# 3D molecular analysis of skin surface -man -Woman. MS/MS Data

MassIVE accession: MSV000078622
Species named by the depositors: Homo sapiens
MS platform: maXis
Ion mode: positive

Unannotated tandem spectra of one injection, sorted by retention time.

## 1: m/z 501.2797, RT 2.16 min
ProductMz, rel. int.
152.0763, 788
178.0592, 884
214.8709, 749
218.0353, 692
227.0643, 864
332.8841, 749
361.2762, 922
381.2485, 807
391.0111, 673
395.1216, 788
410.0721, 730
425.2962, 768
431.1222, 922
439.5204, 884
448.8085, 864
453.1310, 941
458.1299, 711
463.1861, 692
483.9206, 999
493.8897, 788
494.7789, 961
499.1479, 807

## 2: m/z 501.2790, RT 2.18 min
ProductMz, rel. int.
133.0896, 949
170.0562, 733
191.0370, 982
203.0568, 999
212.2339, 766
222.8003, 666
240.8248, 949
293.9242, 666
294.9895, 749
306.9216, 832
373.1341, 649
374.3149, 782
376.0878, 749
377.9925, 932
389.1332, 866
396.0085, 649
396.4045, 666
397.9708, 832
401.0490, 799
433.1743, 733
439.9673, 699
443.0946, 815

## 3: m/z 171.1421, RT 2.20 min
ProductMz, rel. int.
99.0771, 448
112.0123, 741
112.9513, 620
130.0134, 723
130.9066, 689
130.9658, 327
133.0093, 999
135.1126, 655
145.9560, 844
154.9682, 568
169.0406, 947

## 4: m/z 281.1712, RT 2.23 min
ProductMz, rel. int.
143.1119, 515
151.1504, 827
161.0607, 781
172.9249, 859
181.0454, 999
181.9541, 531
185.0862, 578
202.0458, 968
211.0500, 874
220.9686, 765
221.0751, 843
227.0165, 515
236.0993, 625
236.9683, 859
247.0086, 812
253.2486, 718
254.9708, 906
259.0057, 640
261.0270, 500
268.0786, 796
279.0733, 859
279.1158, 640

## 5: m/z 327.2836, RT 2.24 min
ProductMz, rel. int.
109.1002, 281
123.0446, 235
186.1977, 224
195.0927, 212
197.1631, 253
219.0208, 264
227.9979, 264
241.8696, 310
242.9755, 178
267.2740, 293
268.2709, 212
275.1253, 241
283.1733, 264
285.2765, 999
285.8885, 207
286.2739, 201
303.2932, 190
306.0890, 195
310.8837, 385
325.1682, 241
325.1934, 190
325.6959, 190

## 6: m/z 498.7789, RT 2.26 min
ProductMz, rel. int.
94.8571, 635
153.0571, 588
164.0439, 658
185.0862, 635
197.0793, 517
271.0908, 494
284.8029, 552
293.0482, 635
301.1010, 611
312.1093, 482
317.1188, 999
318.1327, 517
336.1196, 599
347.1415, 494
352.9820, 447
357.6702, 458
369.1284, 482
383.8603, 482
423.1451, 482
433.4807, 494
441.8181, 658
497.1753, 611

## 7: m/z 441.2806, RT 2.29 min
ProductMz, rel. int.
118.9932, 93
135.9697, 647
137.0251, 759
178.8860, 870
215.1220, 259
239.1295, 740
267.0567, 925
281.1079, 851
311.0240, 722
316.0480, 370
334.8658, 537
339.2090, 592
349.0082, 962
363.0828, 907
364.0540, 722
393.9679, 722
411.1813, 999
424.0624, 851

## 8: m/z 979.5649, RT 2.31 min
ProductMz, rel. int.
168.0693, 275
185.0835, 256
219.0208, 250
237.9618, 206
251.0495, 237
299.1080, 175
338.9453, 175
440.1175, 331
486.2875, 275
501.1566, 999
502.1669, 381
503.1518, 225
516.0525, 225
517.1198, 319
560.8841, 306
679.7978, 219
711.6946, 269
763.5258, 200
789.0985, 200
796.2971, 206
860.0441, 269
902.8810, 262

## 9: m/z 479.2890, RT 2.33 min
ProductMz, rel. int.
115.0353, 241
133.0483, 261
166.0607, 374
170.0587, 246
182.0588, 231
185.0799, 521
194.0621, 418
209.0372, 246
209.0807, 905
220.0733, 241
227.0917, 605
251.0926, 630
257.1039, 251
281.0987, 999
294.1016, 231
311.1103, 305
317.1234, 350
331.0536, 246
341.2349, 236
361.0837, 344
367.0594, 251
477.3227, 266

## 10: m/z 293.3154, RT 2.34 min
ProductMz, rel. int.
98.0637, 626
98.0933, 149
116.1069, 581
124.1417, 328
140.1061, 671
142.1216, 671
143.1238, 745
158.1123, 656
160.1291, 686
161.1314, 507
163.1760, 552
185.8367, 358
196.9145, 447
208.2038, 686
217.0875, 566
223.1270, 537
273.2111, 462
277.1057, 716
289.0461, 432
291.0973, 999

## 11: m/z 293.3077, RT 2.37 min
ProductMz, rel. int.
92.1272, 763
103.0756, 727
140.1049, 709
151.1503, 654
160.1351, 854
161.1414, 963
210.1433, 908
229.0295, 836
231.1300, 963
235.1402, 836
237.0081, 817
249.0296, 636
250.9990, 727
257.1038, 600
262.9721, 600
263.8634, 999
273.2154, 926
274.1393, 945
274.2184, 745
282.0894, 872
291.0928, 926
291.2278, 890

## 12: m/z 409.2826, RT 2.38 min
ProductMz, rel. int.
113.9749, 999
124.9744, 634
179.1361, 793
191.0177, 634
241.1428, 428
258.9383, 698
307.0783, 491
315.0334, 555
323.2478, 745
331.0752, 761
342.1836, 491
342.9644, 698
348.3207, 254
353.1873, 396
369.2467, 682
379.2544, 507
392.1807, 491
404.7750, 349
407.4254, 523

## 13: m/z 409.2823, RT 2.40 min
ProductMz, rel. int.
80.9694, 606
128.9673, 927
136.0624, 625
209.0773, 820
239.1201, 785
240.0780, 553
244.9955, 999
268.0850, 553
313.2067, 625
321.2119, 642
322.0933, 732
323.2231, 803
334.0687, 571
344.9570, 732
347.1482, 696
352.0963, 732
374.0375, 713
380.0957, 732
382.9210, 642
406.3376, 750
407.0960, 660
407.2526, 696

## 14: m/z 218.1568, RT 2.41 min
ProductMz, rel. int.
102.8656, 92
116.9294, 481
141.0863, 314
155.1096, 888
157.0906, 758
159.0945, 703
164.1177, 999
176.0181, 944
176.9379, 722
194.0546, 925
202.0032, 574

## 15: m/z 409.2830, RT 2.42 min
ProductMz, rel. int.
181.0480, 589
193.0858, 625
205.9704, 482
217.1902, 571
235.9556, 500
247.1274, 607
253.0712, 874
274.1061, 874
279.1098, 785
295.0544, 946
316.9364, 785
323.2193, 696
336.9335, 482
340.0010, 571
346.9964, 518
357.0796, 571
359.2561, 571
362.4044, 642
367.3568, 928
379.0996, 999
385.2336, 607
407.2402, 607

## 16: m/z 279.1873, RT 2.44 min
ProductMz, rel. int.
100.9935, 771
120.0853, 999
155.1144, 701
171.1346, 631
174.9823, 877
175.1481, 842
181.0829, 666
186.0728, 929
189.0429, 719
195.9050, 719
215.0665, 526
221.0840, 666
222.0821, 789
225.1437, 789
226.1270, 666
233.0701, 964
237.0235, 982
258.0843, 701
259.0377, 877
259.1178, 578
261.0334, 561
277.1355, 456

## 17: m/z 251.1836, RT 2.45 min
ProductMz, rel. int.
130.9066, 716
154.9930, 583
158.9992, 816
198.0693, 999
205.9819, 733
210.9691, 566
232.0695, 616
235.1159, 816

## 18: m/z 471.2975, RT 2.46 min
ProductMz, rel. int.
150.0638, 360
185.0456, 450
203.0511, 360
215.0636, 405
219.0680, 549
234.0858, 999
248.9826, 351
285.2732, 387
287.1448, 522
305.0942, 369
311.1714, 387
323.2265, 423
323.9638, 405
341.1430, 558
358.6869, 459
379.8206, 378
408.9652, 414
425.0504, 414
449.1167, 450
451.9590, 378
468.1027, 387
469.1640, 576

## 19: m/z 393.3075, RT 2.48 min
ProductMz, rel. int.
110.9786, 643
149.0199, 643
164.1152, 660
166.0889, 677
189.1714, 626
194.0019, 576
209.0716, 593
211.1424, 711
234.9510, 813
294.8697, 999
300.1100, 728
303.0990, 643
308.0763, 694
312.1759, 762
330.1852, 762
341.0951, 745
345.0532, 559
352.1897, 542
355.0145, 711
361.0722, 864
364.0691, 711
373.0800, 660

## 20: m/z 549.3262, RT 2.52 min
ProductMz, rel. int.
115.9676, 730
166.8797, 999
173.9993, 474
206.1590, 384
208.7957, 410
219.0533, 589
236.0993, 448
238.9481, 461
251.0717, 679
284.1486, 653
307.1029, 435
308.1498, 423
327.9801, 538
351.0855, 384
361.8177, 397
396.9990, 577
413.0880, 692
422.0163, 551
462.1424, 615
482.2375, 461
503.1573, 423
535.0086, 858

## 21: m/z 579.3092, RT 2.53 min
ProductMz, rel. int.
147.0398, 753
230.8701, 606
248.1043, 622
323.1407, 786
324.9853, 721
334.0836, 704
339.1651, 622
357.1173, 655
367.8833, 769
384.1137, 671
400.0057, 671
406.0854, 671
435.0854, 721
444.9730, 786
457.0408, 655
467.1734, 639
484.6830, 819
490.1124, 639
533.1601, 737
550.5278, 999
577.0632, 606
577.3931, 606

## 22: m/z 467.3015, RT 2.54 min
ProductMz, rel. int.
109.9456, 706
110.0667, 654
173.7921, 775
176.0579, 741
221.9221, 603
245.9248, 706
255.2347, 792
297.0744, 999
323.1301, 620
335.1647, 672
336.0942, 706
383.0539, 706
386.9737, 741
397.1180, 792
421.0646, 844
428.2317, 809
429.2245, 724
429.7647, 637
441.0820, 724
444.0754, 724
448.1645, 603
465.2063, 637

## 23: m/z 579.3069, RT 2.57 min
ProductMz, rel. int.
114.1344, 682
125.0970, 571
181.0429, 729
232.0720, 713
257.9950, 618
259.0636, 666
297.8364, 571
299.1186, 777
382.0422, 666
391.0473, 697
417.1177, 682
421.0974, 618
434.1110, 634
439.1959, 999
461.1125, 555
471.1171, 602
474.7214, 745
508.4111, 602
534.7328, 682
566.9230, 634
576.9728, 745
577.1917, 555

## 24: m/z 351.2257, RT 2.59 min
ProductMz, rel. int.
139.8931, 853
147.0784, 636
155.0847, 400
160.1303, 781
199.0983, 763
218.1766, 400
221.0278, 527
228.1933, 709
247.0993, 999
252.9764, 599
257.8159, 890
264.9247, 509
279.1166, 272
284.0413, 709
290.1873, 745
297.1292, 527
311.1715, 545
315.1043, 581
335.0334, 618
335.1573, 781
349.2388, 944

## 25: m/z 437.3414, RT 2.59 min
ProductMz, rel. int.
113.0317, 720
171.0332, 485
181.0508, 485
207.1028, 456
209.0746, 456
226.9356, 529
254.9423, 426
272.1171, 485
282.9056, 382
299.0736, 602
301.0451, 676
305.0874, 382
308.1429, 514
321.9900, 529
323.0584, 602
328.0594, 999
335.6784, 514
356.2042, 485
372.1124, 470
375.1161, 500
377.0338, 426
379.0494, 470

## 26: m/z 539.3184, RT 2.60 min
ProductMz, rel. int.
157.0558, 883
181.0554, 783
196.9843, 916
201.0148, 650
217.0554, 566
256.1700, 683
265.1385, 800
267.0307, 666
283.1466, 733
311.0908, 583
313.0979, 749
325.0858, 849
333.1314, 783
351.0818, 849
361.0612, 749
405.1437, 716
453.1909, 633
482.9631, 683
498.4800, 800
498.5175, 716
507.4914, 999
508.0070, 650

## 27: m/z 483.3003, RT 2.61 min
ProductMz, rel. int.
109.0544, 311
128.9832, 377
137.0571, 999
218.9207, 459
250.0732, 786
315.1248, 311
315.1678, 393
316.1296, 319
344.0745, 401
349.0193, 328
355.0784, 368
369.0595, 319
374.0531, 573
378.1162, 385
387.3806, 377
391.1807, 377
433.1493, 311
445.0400, 336
453.8644, 336
464.2448, 344
480.2295, 319
480.6743, 426

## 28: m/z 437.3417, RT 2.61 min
ProductMz, rel. int.
188.7940, 701
193.0996, 999
195.1316, 859
197.0485, 649
250.1109, 561
253.8853, 280
260.0121, 701
266.9559, 88
282.1062, 789
297.0777, 911
309.0690, 561
343.1377, 789
352.9819, 771
353.1913, 718
383.1354, 631
398.2407, 421
401.2481, 631
401.8223, 596
435.1434, 894

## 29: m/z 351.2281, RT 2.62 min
ProductMz, rel. int.
107.0483, 693
110.9765, 999
156.0251, 734
197.0848, 877
219.9641, 897
250.0763, 611
258.0012, 143
263.0335, 693
263.0883, 897
267.9907, 999
275.0262, 714
277.1587, 734
284.0713, 978
292.9221, 611
293.1026, 652
310.0913, 815
339.0294, 815

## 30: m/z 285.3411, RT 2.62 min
ProductMz, rel. int.
143.1214, 355
167.9661, 196
177.0889, 439
192.1110, 457
193.9937, 196
202.9660, 355
202.9943, 308
203.0794, 252
215.1978, 299
226.9325, 392
241.2109, 252
244.9987, 159
256.9507, 392
258.1546, 373
265.1482, 317
267.2258, 336
283.0695, 84
283.1191, 429
283.1282, 308
283.1539, 999
283.1934, 271
285.3437, 103

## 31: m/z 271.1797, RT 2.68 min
ProductMz, rel. int.
102.0922, 832
105.8617, 816
125.0123, 683
138.0004, 683
149.1293, 832
158.9616, 816
160.1983, 683
166.0736, 949
167.1523, 766
185.9887, 832
197.1826, 766
201.0092, 716
209.9876, 699
213.0899, 799
215.0811, 816
221.0810, 799
229.0205, 999
247.1118, 732
248.0949, 782
251.0874, 699
255.1710, 816
261.0623, 849

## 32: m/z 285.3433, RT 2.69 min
ProductMz, rel. int.
124.1129, 336
131.1115, 373
149.1366, 253
151.0061, 306
160.9872, 388
163.1430, 328
167.0674, 283
167.1445, 231
193.0886, 320
193.9965, 253
196.0666, 298
210.9055, 388
215.0549, 253
223.1271, 373
230.2265, 291
242.1048, 246
245.0175, 328
271.1137, 320
282.9323, 320
283.1131, 253
283.1506, 999
283.1834, 298

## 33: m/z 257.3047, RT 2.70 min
ProductMz, rel. int.
130.9976, 606
137.0600, 721
167.0159, 622
215.1950, 458
219.1622, 262
221.0426, 622
221.0840, 999
237.0664, 458
237.1767, 524
238.9511, 491
239.1634, 589
241.0935, 704
242.0274, 688
248.2986, 917
255.0407, 737
255.0757, 508
255.1233, 344

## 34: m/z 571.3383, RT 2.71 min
ProductMz, rel. int.
96.0195, 214
167.0751, 225
181.0471, 999
193.0582, 258
199.0621, 252
209.0689, 302
241.0705, 467
241.1769, 247
253.1065, 214
285.0448, 220
317.0889, 220
325.1683, 252
343.1024, 428
393.1177, 269
398.9797, 258
447.0109, 329
450.0407, 263
506.1118, 220
526.5192, 220
549.4406, 225
555.2766, 220
569.2120, 252

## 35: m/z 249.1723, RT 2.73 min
ProductMz, rel. int.
115.0554, 625
115.9590, 687
127.0527, 600
141.0627, 612
141.0887, 612
144.0512, 999
147.0397, 600
159.0824, 762
165.1236, 612
166.9927, 575
182.8220, 637
183.0669, 612
184.0103, 687
187.0783, 649
189.0866, 612
192.9834, 625
193.0747, 675
204.0827, 612
206.0903, 550
208.1348, 800
222.1206, 812
247.0929, 937

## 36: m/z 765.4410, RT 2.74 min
ProductMz, rel. int.
151.0354, 640
163.0378, 750
249.1143, 640
265.1125, 781
281.0411, 750
342.2426, 843
351.0853, 999
440.1380, 593
443.1614, 687
449.1334, 609
482.1498, 562
501.5783, 562
513.1411, 625
515.1849, 734
523.1185, 734
536.1318, 578
588.1713, 734
604.5897, 625
682.2432, 562
690.6570, 640
749.3685, 562
763.1957, 640

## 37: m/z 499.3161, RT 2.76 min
ProductMz, rel. int.
98.0617, 770
126.0265, 655
136.0741, 770
145.0248, 590
145.0464, 737
153.0545, 606
207.1015, 672
251.1378, 917
262.1066, 770
267.0761, 999
267.1518, 737
285.1118, 852
295.0748, 655
297.1325, 885
304.1218, 950
307.0853, 622
313.1364, 819
350.1539, 819
385.0812, 721
454.1527, 721
493.4921, 901
497.1765, 639

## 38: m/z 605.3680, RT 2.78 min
ProductMz, rel. int.
189.0813, 589
203.0908, 452
241.1492, 473
261.1203, 536
293.0074, 442
297.1464, 526
302.0920, 431
307.2040, 431
342.1176, 610
399.1307, 547
444.1088, 484
447.1161, 516
457.1089, 526
460.1470, 431
468.5721, 516
484.1532, 452
533.9552, 558
549.6646, 526
571.6748, 463
602.2012, 484
602.7148, 999
603.2007, 841

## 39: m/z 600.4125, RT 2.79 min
ProductMz, rel. int.
98.9801, 279
116.0641, 311
153.0251, 305
155.0574, 279
168.1158, 324
173.0610, 279
177.0545, 337
181.0454, 298
191.0673, 324
203.0738, 344
205.0857, 623
249.1135, 999
249.1522, 337
266.1114, 298
267.1255, 324
310.1194, 292
327.0907, 279
351.1414, 298
373.3840, 422
435.1726, 298
516.0752, 285
597.1910, 350

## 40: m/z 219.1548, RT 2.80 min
ProductMz, rel. int.
108.9195, 563
110.1126, 640
113.9623, 461
116.0555, 397
129.0730, 781
130.9658, 487
131.0546, 551
132.0908, 500
141.0760, 820
145.0656, 589
151.0110, 512
174.0020, 372
174.0707, 653
175.0696, 666
181.0347, 436
182.0669, 602
186.0647, 448
188.8297, 410
189.0840, 461
191.1031, 448
202.0968, 474
217.0982, 999

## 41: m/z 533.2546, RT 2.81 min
ProductMz, rel. int.
110.9996, 624
123.0866, 624
223.9750, 713
250.1016, 713
266.9918, 571
281.1013, 624
291.2085, 910
309.9758, 606
316.0941, 678
321.1480, 606
338.9710, 785
341.0844, 802
369.0445, 678
396.9317, 660
419.1152, 589
445.9810, 749
455.9866, 589
463.5637, 571
464.1208, 678
486.1517, 749
489.1527, 606
513.1414, 999

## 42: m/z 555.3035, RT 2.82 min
ProductMz, rel. int.
120.0722, 467
154.0581, 373
181.0513, 999
215.8318, 299
219.0975, 327
236.0352, 411
247.1338, 355
249.1114, 355
253.0682, 355
255.0908, 401
295.1536, 383
300.9105, 486
307.1065, 308
313.1402, 345
323.1157, 373
325.1074, 430
331.1190, 299
358.1145, 299
381.0898, 458
384.0904, 373
431.0278, 364
484.9548, 327

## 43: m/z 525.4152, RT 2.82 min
ProductMz, rel. int.
136.9506, 209
159.0796, 243
161.0911, 192
181.0462, 999
182.0550, 209
183.0589, 205
199.0591, 188
201.0883, 184
202.9973, 201
219.1042, 666
267.1577, 278
275.1023, 205
313.0930, 294
325.0823, 213
343.1050, 260
361.1596, 196
361.3071, 196
372.0742, 248
385.1362, 196
455.1415, 231
469.1798, 201
515.8494, 243

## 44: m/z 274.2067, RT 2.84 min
ProductMz, rel. int.
135.0549, 216
145.0465, 849
152.9439, 782
186.1027, 716
196.0054, 716
200.1723, 966
204.8926, 899
210.1175, 816
215.1075, 999
224.9916, 716
230.0999, 583
230.2478, 150
232.0260, 583
237.1124, 483
239.1235, 500
257.1423, 699
257.1711, 699
272.0516, 932

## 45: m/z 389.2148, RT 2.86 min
ProductMz, rel. int.
149.0224, 999
154.0482, 487
158.9717, 679
167.9868, 436
175.0403, 794
188.0813, 410
192.0339, 474
193.0416, 564
199.0338, 730
222.0703, 576
245.0487, 436
258.8553, 743
267.0926, 346
291.0862, 487
317.1704, 564
342.0699, 448
346.0743, 500
346.1779, 589
359.9354, 525
370.2112, 538
371.1075, 641
387.2907, 423

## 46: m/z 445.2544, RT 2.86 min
ProductMz, rel. int.
127.0405, 728
135.0433, 559
209.9243, 745
226.1002, 711
233.1218, 914
253.0492, 508
300.9001, 541
301.1556, 626
323.2302, 491
343.1010, 576
371.1689, 541
377.0880, 677
387.1458, 541
409.2149, 880
409.2672, 423
426.0808, 440
442.2951, 999
443.2204, 711

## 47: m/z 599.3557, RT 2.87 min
ProductMz, rel. int.
114.0876, 518
131.0819, 670
181.0454, 569
225.0810, 607
263.0884, 518
264.1610, 518
265.8647, 518
275.1484, 556
281.0012, 518
295.0475, 518
303.0888, 607
354.1979, 670
383.2056, 645
389.1096, 544
433.0790, 531
435.1725, 544
495.9529, 771
507.2404, 531
511.6505, 708
523.1005, 619
557.1979, 999
560.0645, 771

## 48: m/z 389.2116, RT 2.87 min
ProductMz, rel. int.
133.0644, 843
149.0224, 784
149.0685, 705
162.0622, 823
163.0795, 941
168.9707, 862
207.1458, 980
209.1523, 921
217.0934, 999
229.1591, 843
252.0784, 960
279.1598, 666
292.0884, 823
295.2287, 980
310.0773, 901
320.0506, 843
340.8344, 607
346.0816, 999
347.1967, 862
353.2175, 764
371.1419, 882
387.1731, 666

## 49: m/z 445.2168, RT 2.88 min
ProductMz, rel. int.
130.0633, 599
169.9887, 549
171.0019, 266
177.0677, 965
193.0139, 582
235.1037, 716
250.1330, 732
253.1631, 749
255.2791, 816
265.1515, 532
267.0571, 666
279.0468, 649
305.1812, 433
306.0891, 699
307.1064, 500
313.2985, 582
357.2413, 516
400.1649, 999
407.1887, 566
410.2619, 649
420.1340, 699
425.0997, 466

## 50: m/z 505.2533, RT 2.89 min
ProductMz, rel. int.
79.9254, 725
140.0460, 790
145.0610, 774
177.1656, 870
196.1780, 693
213.1813, 741
213.2029, 741
221.0898, 886
265.1392, 919
296.1284, 677
307.1516, 693
311.0274, 725
320.1039, 677
348.1760, 709
349.0825, 725
355.9862, 806
375.2469, 774
379.2002, 725
416.0613, 790
417.1091, 999
429.2736, 774
483.0371, 838

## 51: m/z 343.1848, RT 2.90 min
ProductMz, rel. int.
97.0281, 97
98.9741, 114
130.1200, 97
131.0796, 99
153.0570, 186
163.0743, 93
181.0494, 999
182.0588, 127
199.0573, 87
205.0006, 99
207.0769, 85
229.0837, 93
269.9681, 87
272.0218, 119
283.0728, 186
293.0651, 127
308.0868, 99
323.0833, 89
325.0941, 91
326.0837, 116
327.0905, 108
341.1576, 99

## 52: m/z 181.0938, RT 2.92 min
ProductMz, rel. int.
94.9947, 451
97.9681, 370
100.9315, 282
119.0192, 64
123.0030, 314
124.0154, 242
124.9900, 258
133.0597, 330
135.0016, 314
135.1241, 290
141.9584, 999
142.0261, 330
148.1492, 201
149.0563, 370
149.0903, 298
153.0494, 395
159.9666, 370
163.1099, 250

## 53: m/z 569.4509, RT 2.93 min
ProductMz, rel. int.
114.0472, 768
167.0750, 999
181.0480, 845
215.0898, 864
223.0170, 672
230.9788, 672
234.0948, 864
240.0379, 634
251.1302, 864
267.1220, 845
283.1531, 864
289.0494, 692
317.0284, 864
327.7277, 807
331.1151, 634
361.1592, 922
392.8154, 941
489.0335, 634
505.1495, 730
539.1075, 807
559.0900, 711
567.1014, 884

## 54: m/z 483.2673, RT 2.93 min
ProductMz, rel. int.
113.0570, 102
123.0512, 224
137.0646, 109
140.0460, 99
151.0363, 104
162.0976, 113
163.0692, 99
164.0464, 130
165.0009, 106
181.0497, 999
182.0502, 111
183.0884, 97
186.1107, 128
200.0624, 149
241.0996, 130
299.0562, 99
325.0877, 118
333.0912, 94
343.1025, 97
478.6566, 149
481.2022, 123
481.2458, 97

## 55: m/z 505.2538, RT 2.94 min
ProductMz, rel. int.
150.9938, 454
191.1401, 928
200.0315, 474
206.9797, 535
209.1565, 999
243.0158, 414
281.1379, 454
294.9416, 434
300.0309, 545
303.0818, 424
315.9985, 545
323.2157, 484
342.1507, 515
346.1149, 464
359.0562, 424
371.1802, 444
375.0967, 424
415.1123, 484
440.9318, 424
443.1686, 716
452.5429, 434
479.9026, 736

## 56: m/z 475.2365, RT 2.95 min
ProductMz, rel. int.
137.0623, 551
197.1044, 611
223.0973, 537
236.0993, 567
244.9988, 626
283.0863, 820
283.1499, 745
308.0520, 894
314.0597, 551
321.1515, 730
326.0909, 775
328.1314, 596
341.1357, 551
348.0498, 939
357.1699, 865
360.8607, 596
384.3554, 656
385.1383, 820
409.1986, 641
419.9953, 999
449.1504, 626
465.1027, 626

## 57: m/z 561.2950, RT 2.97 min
ProductMz, rel. int.
130.0338, 661
130.9954, 707
217.0876, 722
225.0034, 645
247.0930, 614
267.1510, 614
271.0940, 569
280.8845, 738
295.0373, 661
301.1072, 584
325.1324, 999
373.0918, 907
377.0917, 645
380.2007, 630
400.1529, 523
417.6581, 676
425.0710, 814
505.1811, 768
519.1125, 630
519.1624, 538
520.6641, 661
532.1910, 645

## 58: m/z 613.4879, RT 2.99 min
ProductMz, rel. int.
137.0251, 721
151.1846, 671
182.0480, 721
208.9509, 622
221.2023, 622
251.0747, 622
265.9717, 688
267.1510, 688
321.0694, 622
322.0970, 671
341.2679, 803
351.0779, 737
358.1143, 737
363.1017, 655
367.2097, 836
369.2354, 721
374.0762, 819
431.2837, 688
457.7726, 671
593.0892, 639
594.3546, 639
611.7537, 999

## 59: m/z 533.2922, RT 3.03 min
ProductMz, rel. int.
110.0687, 737
137.0926, 721
151.0379, 540
180.0375, 737
181.0615, 999
219.9523, 786
232.9638, 770
235.0366, 704
245.9715, 590
351.0519, 737
368.1008, 606
379.7780, 819
393.0641, 557
419.2047, 606
443.0820, 671
465.1156, 966
488.2201, 721
489.1482, 721
509.2455, 868
510.4900, 966
514.2010, 737
530.2558, 671

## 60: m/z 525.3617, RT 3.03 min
ProductMz, rel. int.
96.9615, 218
105.0699, 194
121.0269, 186
131.0477, 243
135.0803, 194
137.0599, 392
137.0787, 218
138.0637, 230
143.0834, 210
151.0941, 218
163.0770, 473
163.8911, 182
169.9991, 182
176.0789, 190
181.0547, 182
189.0914, 336
200.0625, 328
295.1294, 522
296.1409, 303
327.1581, 999
328.1699, 247
345.1750, 449

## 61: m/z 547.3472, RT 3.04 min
ProductMz, rel. int.
112.9894, 617
115.9576, 678
130.9977, 580
163.0744, 592
218.0091, 518
268.1602, 555
282.1798, 469
285.1264, 999
285.1926, 604
322.0685, 469
371.2148, 481
373.1033, 802
384.1917, 543
396.1233, 481
413.0030, 469
432.9134, 469
476.0876, 568
507.7111, 642
524.5305, 494
526.5557, 666
526.9987, 494
545.1907, 864

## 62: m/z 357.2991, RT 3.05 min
ProductMz, rel. int.
115.0865, 548
122.0403, 804
137.0624, 548
140.1403, 500
159.0629, 609
170.9967, 634
184.1724, 500
195.9747, 646
216.1154, 609
219.1151, 487
249.1961, 536
250.1527, 999
263.0981, 695
265.1061, 487
281.0646, 512
286.1140, 524
305.0769, 707
306.0926, 573
316.0657, 548
329.1342, 487
341.0843, 487
355.1985, 646

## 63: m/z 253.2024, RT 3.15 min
ProductMz, rel. int.
76.0617, 719
114.9435, 649
151.1087, 736
151.1895, 140
154.9310, 754
157.0184, 719
161.0505, 859
167.1059, 579
207.1027, 614
207.1944, 123
209.0544, 245
209.0774, 526
211.0846, 245
211.8716, 631
212.1672, 333
213.0753, 999
214.1920, 368
219.9346, 736
234.1649, 719
237.9863, 772
251.1251, 772
251.1625, 649
